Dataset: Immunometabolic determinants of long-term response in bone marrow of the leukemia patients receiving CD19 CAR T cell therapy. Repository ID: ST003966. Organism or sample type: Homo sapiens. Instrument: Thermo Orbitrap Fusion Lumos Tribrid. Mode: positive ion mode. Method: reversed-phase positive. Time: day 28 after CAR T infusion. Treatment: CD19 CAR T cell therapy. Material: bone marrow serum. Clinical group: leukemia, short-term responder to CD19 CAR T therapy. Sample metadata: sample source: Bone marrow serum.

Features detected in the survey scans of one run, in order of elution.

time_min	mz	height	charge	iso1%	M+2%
11.19	510.4521	5.8e5	-	-	-
11.20	178.2881	2.5e6	-	-	-
11.20	112.5195	1.3e6	-	-	-
11.20	792.5516	8.8e5	-	-	-
11.20	125.9722	7.3e5	-	-	-
11.21	350.3263	8.1e5	-	-	-
11.21	339.1607	6.5e5	-	-	-
11.22	514.2408	4.2e6	1	41	-
11.22	535.2527	1.3e6	-	-	-
11.22	447.3466	1.0e6	-	-	-
11.22	121.9662	5.8e5	-	-	-
11.23	503.4092	2.4e6	-	-	-
11.23	596.3489	2.0e6	-	-	-
11.23	539.4304	1.9e6	-	-	-
11.23	595.3500	1.4e6	-	-	-
11.23	285.0946	9.8e5	-	-	-
11.23	391.3572	9.7e5	-	-	-
11.23	556.4572	9.4e5	-	-	-
11.23	185.9887	8.6e5	-	-	-
11.23	492.3166	6.1e5	-	-	-
11.24	748.5195	6.8e5	-	-	-
11.25	178.2876	2.0e6	-	-	-
11.25	526.3066	1.3e6	-	-	-
11.25	565.3712	1.0e6	-	-	-
11.25	209.1536	8.9e5	-	-	-
11.26	116.9619	4.8e6	-	-	-
11.26	140.9957	3.7e6	-	-	-
11.26	143.9590	2.7e6	-	-	-
11.26	491.3709	2.0e6	1	33	-
11.26	598.3651	1.2e6	-	-	-
11.26	433.3674	1.1e6	-	-	-
11.26	292.8878	9.4e5	-	-	-
11.26	116.9719	8.7e5	-	-	-
11.26	293.8854	8.1e5	-	-	-
11.26	525.3069	7.7e5	-	-	-
11.26	235.6314	7.7e5	-	-	-
11.26	804.8158	6.0e5	-	-	-
11.26	451.3784	5.8e5	-	-	-
11.27	738.5107	6.0e5	-	-	-
11.29	255.1227	5.7e5	-	-	-
11.31	226.1804	1.0e6	-	-	-
11.31	244.1908	9.5e5	-	-	-
11.31	103.9555	5.8e5	-	-	-
11.32	228.1960	1.7e6	-	-	-
11.32	528.3913	7.3e5	-	-	-
11.32	316.1756	1.1e6	-	-	-
11.32	578.4854	8.9e5	-	-	-
11.33	506.3320	8.7e5	-	-	-
11.33	352.2330	8.1e5	-	-	-
11.33	426.3944	7.1e5	-	-	-
11.33	335.2791	6.5e5	-	-	-
11.33	356.2065	6.1e5	-	-	-
11.34	344.2067	2.0e6	-	-	-
11.34	504.3190	1.8e6	-	-	-
11.34	112.5196	1.2e6	-	-	-
11.34	432.2228	6.7e5	-	-	-
11.34	514.4464	6.2e5	-	-	-
11.35	459.2659	3.2e6	1	36	-
11.35	304.1757	1.1e6	-	-	-
11.35	474.2695	1.0e6	-	-	-
11.35	325.2008	8.8e5	-	-	-
11.35	704.1930	8.6e5	-	-	-
11.35	502.3376	8.4e5	-	-	-
11.35	386.2174	8.4e5	-	-	-
11.35	450.2698	8.3e5	-	-	-
11.35	423.2359	8.2e5	-	-	-
11.35	313.1640	7.3e5	-	-	-
11.35	381.2260	7.0e5	-	-	-
11.35	546.3289	6.8e5	-	-	-
11.35	512.4314	6.7e5	-	-	-
11.35	454.4255	6.5e5	-	-	-
11.35	177.0910	6.1e5	-	-	-
11.35	238.1439	6.0e5	-	-	-
11.36	491.3708	2.8e6	1	43	-
11.36	418.2438	2.1e6	-	-	-
11.36	381.1884	1.9e6	-	-	-
11.36	460.2906	1.9e6	-	-	-
11.36	448.2541	1.7e6	-	-	-
11.36	519.4037	1.5e6	-	-	-
11.36	558.4723	1.3e6	-	-	-
11.36	502.3011	1.1e6	-	-	-
11.36	379.1730	1.0e6	-	-	-
11.36	362.2537	8.4e5	-	-	-
11.36	399.1993	7.8e5	-	-	-
11.36	293.1364	6.6e5	-	-	-
11.36	425.2517	6.3e5	-	-	-
11.36	281.1369	6.3e5	-	-	-
11.36	576.3377	6.1e5	-	-	-
11.36	291.2533	6.0e5	-	-	-
11.37	346.2224	5.0e6	-	-	-
11.37	318.1913	4.8e6	1	22	-
11.37	390.2487	3.7e6	-	-	-
11.37	332.2068	3.4e6	-	-	-
11.37	362.2174	3.1e6	1	22	-
11.37	420.2594	2.9e6	1	29	-
11.37	575.4667	2.5e6	1	47	-
11.37	434.2749	2.3e6	1	29	-
11.37	616.4629	2.2e6	-	-	-
11.37	169.0859	2.2e6	-	-	-
11.37	388.2330	2.1e6	-	-	-
11.37	406.2437	2.1e6	1	28	-
11.37	402.2488	1.9e6	-	-	-
11.37	367.1728	1.9e6	-	-	-
11.37	804.5526	1.9e6	-	-	-
11.37	323.1467	1.8e6	-	-	-
11.37	295.1156	1.8e6	-	-	-
11.37	118.0651	1.7e6	-	-	-
11.37	418.2801	1.7e6	-	-	-
11.37	462.3062	1.7e6	-	-	-
11.37	404.2280	1.6e6	-	-	-
11.37	593.4774	1.6e6	1	56	-
11.37	364.2331	1.6e6	-	-	-
11.37	425.2149	1.5e6	-	-	-
11.37	475.3763	1.5e6	-	-	-
11.37	395.2047	1.4e6	-	-	-
11.37	348.2381	1.3e6	-	-	-
11.37	541.3865	1.1e6	-	-	-
11.37	441.2461	1.1e6	-	-	-
11.37	145.9544	1.0e6	-	-	-
11.37	351.1781	1.0e6	-	-	-
11.37	498.4519	1.0e6	-	-	-
11.37	554.4779	1.0e6	-	-	-
11.37	453.2462	1.0e6	-	-	-
11.37	444.2593	9.9e5	-	-	-
11.37	441.2095	9.9e5	-	-	-
11.37	346.1861	9.7e5	-	-	-
11.37	467.2252	9.7e5	-	-	-
11.37	532.3117	9.6e5	-	-	-
11.37	481.2411	9.3e5	-	-	-
11.37	557.4573	9.2e5	-	-	-
11.37	367.2098	8.8e5	-	-	-
11.37	486.3060	8.2e5	-	-	-
11.37	351.1416	8.0e5	-	-	-
11.37	136.0215	7.8e5	-	-	-
11.37	449.3621	7.8e5	-	-	-
11.37	341.1951	7.6e5	-	-	-
11.37	638.5353	7.5e5	-	-	-
11.37	306.1913	7.3e5	-	-	-
11.37	420.2232	7.1e5	-	-	-
11.37	477.2877	7.0e5	-	-	-
11.37	385.1835	6.9e5	-	-	-
11.37	804.8162	6.5e5	-	-	-
11.37	390.2852	6.5e5	-	-	-
11.37	342.1908	6.3e5	-	-	-
11.37	311.1850	6.3e5	-	-	-
11.38	360.2381	3.0e6	-	-	-
11.38	432.2592	2.3e6	1	29	-
11.38	337.1625	1.7e6	-	-	-
11.38	339.1415	1.5e6	-	-	-
11.38	610.5037	1.4e6	-	-	-
11.38	758.3712	1.3e6	-	-	-
11.38	330.1912	1.3e6	-	-	-
11.38	409.1835	1.3e6	-	-	-
11.38	490.3014	1.3e6	-	-	-
11.38	474.3062	1.2e6	-	-	-
11.38	434.2386	1.1e6	-	-	-
11.38	395.1676	9.8e5	-	-	-
11.38	460.2540	9.7e5	-	-	-
11.38	436.2541	8.7e5	-	-	-
11.38	906.6714	7.8e5	-	-	-
11.38	550.3226	6.9e5	-	-	-
11.38	578.3537	6.3e5	-	-	-
11.38	343.1742	5.9e5	-	-	-
11.39	178.2892	4.0e6	-	-	-
11.39	266.1386	1.2e6	-	-	-
11.39	506.2962	1.2e6	-	-	-
11.39	344.2431	1.1e6	-	-	-
11.39	294.1338	1.1e6	-	-	-
11.39	365.1940	9.1e5	-	-	-
11.39	320.2069	9.0e5	-	-	-
11.39	548.3430	7.9e5	-	-	-
11.39	402.2125	7.0e5	-	-	-
11.39	478.2646	6.9e5	-	-	-
11.39	286.1650	6.8e5	-	-	-
11.39	449.2928	6.1e5	-	-	-
11.39	515.3709	5.9e5	-	-	-
11.39	380.1679	5.8e5	-	-	-
11.40	290.1601	1.8e6	-	-	-
11.40	408.2594	8.9e5	-	-	-
11.41	818.6194	1.5e6	-	-	-
11.41	430.2800	1.4e6	-	-	-
11.41	483.3276	7.5e5	-	-	-
11.41	193.1224	6.9e5	-	-	-
11.41	680.4795	6.2e5	-	-	-
11.42	774.5932	2.3e6	1	67	-
11.42	462.2698	1.6e6	-	-	-
11.42	535.3973	1.4e6	-	-	-
11.42	365.1570	9.6e5	-	-	-
11.42	269.1381	7.3e5	-	-	-
11.42	253.1433	6.7e5	-	-	-
11.42	560.3429	6.6e5	-	-	-
11.43	217.1047	1.5e6	-	-	-
11.43	338.3420	1.2e6	-	-	-
11.43	415.3420	1.2e6	-	-	-
11.43	339.1799	1.1e6	-	-	-
11.43	453.2097	1.0e6	-	-	-
11.43	402.2852	9.2e5	-	-	-
11.43	376.1965	8.4e5	-	-	-
11.43	422.2751	7.5e5	-	-	-
11.43	483.2933	7.1e5	-	-	-
11.43	635.4850	7.0e5	-	-	-
11.43	463.3769	6.9e5	-	-	-
11.43	548.3064	6.9e5	-	-	-
11.43	384.2019	5.8e5	-	-	-
11.44	473.2815	3.9e6	1	27	-
11.44	730.5675	2.5e6	-	-	-
11.44	518.3371	2.3e6	-	-	-
11.44	446.2749	1.9e6	-	-	-
11.44	360.2017	1.9e6	-	-	-
11.44	591.4599	1.1e6	-	-	-
11.44	633.4699	1.0e6	-	-	-
11.44	372.2016	1.0e6	-	-	-
11.44	511.2514	9.6e5	-	-	-
11.44	497.2360	8.8e5	-	-	-
11.44	862.6251	8.5e5	-	-	-
11.44	283.1538	8.4e5	-	-	-
11.44	165.0910	8.0e5	-	-	-
11.44	1297.3598	7.7e5	1	64	-
11.44	446.2385	7.7e5	-	-	-
11.44	400.2331	7.6e5	-	-	-
11.44	490.3373	7.5e5	-	-	-
11.44	465.2460	6.9e5	-	-	-
11.44	262.1437	6.8e5	-	-	-
11.44	393.1888	6.8e5	-	-	-
11.44	114.0165	6.6e5	-	-	-
11.44	180.1021	6.5e5	-	-	-
11.44	483.2201	6.3e5	-	-	-
11.44	430.3163	6.2e5	-	-	-
11.44	284.1857	6.0e5	-	-	-
11.44	126.1364	6.0e5	-	-	-
11.45	376.2329	4.2e6	1	21	-
11.45	679.4394	2.8e6	-	-	-
11.45	617.4745	2.5e6	1	54	-
11.45	577.4822	2.4e6	1	52	-
11.45	353.1572	2.4e6	-	-	-
11.45	517.3866	2.3e6	-	-	-
11.45	149.0961	2.2e6	-	-	-
11.45	561.4124	2.1e6	-	-	-
11.45	411.1993	1.9e6	-	-	-
11.45	476.2854	1.9e6	-	-	-
11.45	448.2906	1.9e6	-	-	-
11.45	348.2016	1.8e6	-	-	-
11.45	724.3623	1.6e6	-	-	-
11.45	589.4442	1.6e6	1	40	-
11.45	397.1833	1.6e6	-	-	-
11.45	314.1964	1.5e6	-	-	-
11.45	390.2123	1.5e6	-	-	-
11.45	725.3620	1.4e6	-	-	-
11.45	464.2851	1.4e6	1	45	-
11.45	731.4999	1.2e6	-	-	-
11.45	421.2200	1.1e6	-	-	-
11.45	423.1993	1.0e6	-	-	-
11.45	378.2486	1.0e6	-	-	-
11.45	483.2566	1.0e6	-	-	-
11.45	488.3218	9.9e5	-	-	-
11.45	437.2148	9.7e5	-	-	-
11.45	416.2282	9.4e5	-	-	-
11.45	391.2517	9.3e5	-	-	-
11.45	355.1732	9.1e5	-	-	-
11.45	469.2407	8.9e5	-	-	-
11.45	545.4183	8.6e5	-	-	-
11.45	451.2304	8.4e5	-	-	-
11.45	613.4440	8.4e5	-	-	-
11.45	369.1520	8.4e5	-	-	-
11.45	479.2624	8.4e5	-	-	-
11.45	167.1067	8.1e5	-	-	-
11.45	472.2905	7.6e5	-	-	-
11.45	543.4021	7.4e5	-	-	-
11.45	518.2961	7.4e5	-	-	-
11.45	311.1103	7.2e5	-	-	-
11.45	376.2694	7.1e5	-	-	-
11.45	381.1522	6.3e5	-	-	-
11.45	686.5411	3.9e6	1	38	-
11.45	404.2643	3.8e6	1	26	-
11.45	374.2536	2.2e6	-	-	-
11.45	392.2280	1.7e6	-	-	-
11.45	383.2050	1.6e6	-	-	-
11.45	309.1312	1.6e6	-	-	-
11.45	495.4041	1.6e6	-	-	-
11.45	358.2224	1.5e6	-	-	-
11.45	999.2885	1.4e6	-	-	-
11.45	392.2645	1.2e6	-	-	-
11.45	478.3009	1.2e6	-	-	-
11.45	497.2721	1.2e6	-	-	-
11.45	439.1938	1.1e6	-	-	-
11.45	674.4830	1.1e6	-	-	-
11.45	430.2437	1.0e6	-	-	-
11.45	325.1629	1.0e6	-	-	-
11.45	492.2807	9.9e5	-	-	-
11.45	467.2617	9.5e5	-	-	-
11.45	477.3932	9.1e5	-	-	-
11.45	504.2808	9.0e5	-	-	-
11.45	1001.2868	8.8e5	1	66	-
11.45	297.1313	8.7e5	-	-	-
11.45	612.5195	8.4e5	-	-	-
11.45	495.2576	8.4e5	-	-	-
11.45	516.3167	8.3e5	-	-	-
11.45	342.2275	7.8e5	-	-	-
11.45	332.1704	7.4e5	-	-	-
11.45	505.4248	6.8e5	-	-	-
11.45	792.5521	6.7e5	-	-	-
11.45	325.1259	6.6e5	-	-	-
11.45	514.2412	6.6e5	-	-	-
11.45	590.3535	6.5e5	-	-	-
11.45	353.1942	6.5e5	-	-	-
11.45	525.2664	5.9e5	-	-	-
11.46	334.1861	1.7e6	-	-	-
11.46	300.1808	1.5e6	-	-	-
11.46	492.3168	9.5e5	-	-	-
11.46	350.2173	9.2e5	-	-	-
11.46	406.2800	7.0e5	-	-	-
11.46	530.3326	6.1e5	-	-	-
11.46	442.2798	6.0e5	-	-	-
11.47	642.5153	3.1e6	1	36	-
11.47	316.2120	1.3e6	-	-	-
11.47	534.3273	9.5e5	-	-	-
11.47	112.5195	9.3e5	-	-	-
11.48	278.1387	2.1e6	-	-	-
11.48	416.2644	2.0e6	-	-	-
11.48	334.2225	1.4e6	-	-	-
11.48	421.3677	1.1e6	-	-	-
11.48	446.3113	1.1e6	-	-	-
11.48	288.1808	1.1e6	-	-	-
11.48	458.2750	1.0e6	-	-	-
11.48	347.2256	9.1e5	-	-	-
11.48	488.2853	8.8e5	-	-	-
11.48	267.1590	8.4e5	-	-	-
11.48	458.3114	7.8e5	-	-	-
11.48	177.0912	7.1e5	-	-	-
11.48	372.2743	7.0e5	-	-	-
11.48	165.1134	6.8e5	-	-	-
11.48	482.4048	6.3e5	-	-	-
11.48	787.6039	5.8e5	-	-	-
11.49	598.4892	3.0e6	-	-	-
11.49	302.1965	2.9e6	-	-	-
11.49	482.3240	2.3e6	-	-	-
11.49	374.2173	1.8e6	-	-	-
11.49	121.1012	1.5e6	-	-	-
11.49	431.3522	1.5e6	-	-	-
11.49	328.2120	1.0e6	-	-	-
11.49	414.2488	9.8e5	-	-	-
11.49	438.3790	6.9e5	-	-	-
11.49	767.5379	6.4e5	-	-	-
11.50	554.4623	2.3e6	-	-	-
11.50	520.3116	1.1e6	-	-	-
11.50	1000.2866	1.0e6	-	-	-
11.51	998.2877	1.3e6	-	-	-
11.51	768.5531	6.4e5	-	-	-
11.51	1027.3204	6.3e5	-	-	-
11.52	510.4363	1.5e6	1	38	-
11.52	400.2695	7.6e5	-	-	-
11.52	428.2644	7.1e5	-	-	-
11.52	440.4096	6.4e5	-	-	-
11.52	416.3008	6.2e5	-	-	-
11.52	439.1936	6.1e5	-	-	-
11.52	297.1696	6.1e5	-	-	-
11.53	666.6394	3.0e6	1	43	-
11.53	468.4410	2.1e6	1	44	-
11.53	249.6472	2.0e6	-	-	-
11.53	423.3838	1.5e6	-	-	-
11.53	523.4354	1.1e6	-	-	-
11.53	405.3729	9.5e5	-	-	-
11.54	466.4101	1.0e6	-	-	-
11.54	211.1329	6.5e5	-	-	-
11.56	766.5372	1.0e6	-	-	-
11.57	537.1915	8.8e5	-	-	-
11.58	581.2393	3.5e6	1	49	-
11.58	1169.5302	3.4e6	1	62	-
11.58	283.1078	2.4e6	-	-	-
11.58	607.2525	2.4e6	1	36	-
11.58	642.1888	2.3e6	-	-	-
11.58	674.4831	1.6e6	-	-	-
11.58	641.1901	1.5e6	-	-	-
11.58	285.1235	1.5e6	-	-	-
11.58	683.2154	1.3e6	1	44	-
11.58	610.1839	1.3e6	-	-	-
11.58	284.1155	1.3e6	-	-	-
11.58	611.1844	9.4e5	1	48	-
11.58	667.1851	9.2e5	-	-	-
11.58	629.2348	9.0e5	-	-	-
11.58	139.1118	8.4e5	-	-	-
11.58	909.2571	7.6e5	-	-	-
11.58	605.2361	6.2e5	-	-	-
11.60	1168.5219	1.4e6	-	-	-
11.60	478.1973	5.9e5	-	-	-
11.60	112.5195	9.9e5	-	-	-
11.60	479.2621	6.9e5	-	-	-
11.60	651.4113	6.1e5	-	-	-
11.61	563.4279	5.0e6	1	32	-
11.61	586.5036	8.0e5	-	-	-
11.61	281.2475	7.6e5	-	-	-
11.62	793.5062	8.9e5	-	-	-
11.62	587.4284	8.9e5	-	-	-
11.62	788.5504	8.3e5	-	-	-
11.63	591.4597	2.4e6	1	31	-
11.63	178.2884	2.0e6	-	-	-
11.63	869.2536	1.1e6	-	-	-
11.63	467.2251	6.0e5	-	-	-
11.64	249.6473	4.0e6	-	-	-
11.64	250.1453	2.0e6	-	-	-
